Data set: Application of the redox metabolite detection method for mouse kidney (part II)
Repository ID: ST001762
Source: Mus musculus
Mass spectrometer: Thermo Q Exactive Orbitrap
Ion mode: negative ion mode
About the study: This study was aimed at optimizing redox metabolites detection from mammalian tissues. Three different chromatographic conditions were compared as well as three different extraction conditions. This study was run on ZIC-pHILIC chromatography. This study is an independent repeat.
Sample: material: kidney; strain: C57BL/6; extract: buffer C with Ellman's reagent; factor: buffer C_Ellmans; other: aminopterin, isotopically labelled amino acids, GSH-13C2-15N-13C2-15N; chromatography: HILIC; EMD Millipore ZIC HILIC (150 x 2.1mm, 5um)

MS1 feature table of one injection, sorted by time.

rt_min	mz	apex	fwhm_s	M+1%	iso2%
2.34	226.181	6.9e4	7	-	-
2.34	465.304	6.5e4	8	-	-
2.34	239.129	6.5e4	9	-	-
2.36	821.578	5.2e5	29	-	-
2.36	145.077	4.7e5	10	-	-
2.36	846.592	4.6e5	48	-	-
2.36	96.977	3.5e5	32	-	-
2.36	184.098	3.3e5	7	-	-
2.36	243.171	2.0e5	9	-	-
2.36	268.155	1.7e5	4	-	-
2.36	187.117	1.2e5	9	-	-
2.36	252.043	1.1e5	7	-	-
2.36	871.660	9.0e4	6	-	-
2.36	105.019	8.5e4	13	-	-
2.36	268.065	8.5e4	6	-	-
2.36	243.160	7.7e4	4	-	-
2.36	113.061	7.6e4	22	-	-
2.36	311.080	7.5e4	4	-	-
2.36	239.165	6.7e4	4	-	-
2.38	331.007	4.0e5	10	5	-
2.38	764.569	7.5e5	64	-	-
2.38	216.124	6.7e5	7	-	-
2.38	142.070	5.1e5	6	-	-
2.38	178.983	4.1e5	6	-	-
2.38	149.000	3.1e5	6	-	-
2.38	413.954	2.0e5	10	7	-
2.38	165.997	1.8e5	6	-	-
2.38	369.952	1.7e5	4	-	-
2.38	116.934	1.3e5	23	-	-
2.38	96.985	1.3e5	13	-	-
2.38	223.034	1.3e5	11	-	-
2.38	170.028	1.1e5	10	-	-
2.38	123.986	9.5e4	6	-	-
2.38	457.235	9.2e4	4	-	-
2.38	632.971	8.6e4	7	-	-
2.38	363.218	8.3e4	4	-	-
2.38	289.922	7.4e4	7	-	-
2.38	292.192	7.2e4	10	-	-
2.38	345.120	7.1e4	7	-	-
2.41	228.124	7.1e5	6	18	-
